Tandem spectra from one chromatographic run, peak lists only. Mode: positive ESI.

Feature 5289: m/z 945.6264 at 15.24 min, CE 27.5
MZ,height
86.097,20
91.950,18
111.005,5
146.983,12
220.230,6
580.155,7
626.587,100
693.186,8
750.581,47
809.650,18

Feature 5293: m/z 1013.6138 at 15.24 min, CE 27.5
MZ,height
86.097,17
91.951,34
137.937,8
581.599,8
626.586,89
654.554,9
711.436,9
734.840,10
750.582,100
809.648,36

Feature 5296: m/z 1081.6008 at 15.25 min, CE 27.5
MZ,height
86.097,26
91.949,53
309.282,19
389.191,17
395.146,17
626.589,100
750.583,88
752.691,18
809.644,44
988.347,21

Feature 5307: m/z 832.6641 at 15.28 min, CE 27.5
MZ,height
91.952,1
184.075,1
670.611,1
832.667,100

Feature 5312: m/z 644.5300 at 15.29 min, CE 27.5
MZ,height
80.068,28
115.857,33
302.176,30
644.531,100

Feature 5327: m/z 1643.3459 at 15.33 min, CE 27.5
MZ,height
230.689,6
247.676,6
505.176,8
593.336,7
714.174,8
832.664,100
833.670,89
916.291,10
1035.702,8
1067.759,8

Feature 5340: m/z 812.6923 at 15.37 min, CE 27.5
MZ,height
86.097,13
91.951,9
146.982,33
184.074,100
185.077,4
264.270,10
265.274,10
607.567,7
629.552,5
745.453,3

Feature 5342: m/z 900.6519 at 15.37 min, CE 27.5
MZ,height
70.967,18
91.953,77
171.917,21
177.856,20
184.075,31
195.133,25
360.309,22
499.434,21
777.293,21
832.671,100

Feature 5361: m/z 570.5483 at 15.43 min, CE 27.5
MZ,height
57.070,48
71.086,51
81.070,56
83.086,41
85.102,33
91.949,39
91.954,43
95.086,59
109.102,34
570.550,100

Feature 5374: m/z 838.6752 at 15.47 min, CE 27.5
MZ,height
86.097,35
91.950,13
146.982,100
184.074,49
633.584,17
646.718,7
655.552,29
769.620,6
779.592,9
838.676,95

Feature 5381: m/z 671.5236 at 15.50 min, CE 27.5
MZ,height
91.948,10
91.954,18
126.826,5
221.215,7
239.294,7
447.493,6
567.437,10
585.446,15
615.457,16
671.525,100

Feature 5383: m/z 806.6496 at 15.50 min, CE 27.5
MZ,height
91.951,2
95.086,1
184.074,2
387.294,2
420.325,1
626.585,1
806.651,100

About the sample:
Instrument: Thermo Q Exactive Orbitrap
Run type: pooled QC
Sample: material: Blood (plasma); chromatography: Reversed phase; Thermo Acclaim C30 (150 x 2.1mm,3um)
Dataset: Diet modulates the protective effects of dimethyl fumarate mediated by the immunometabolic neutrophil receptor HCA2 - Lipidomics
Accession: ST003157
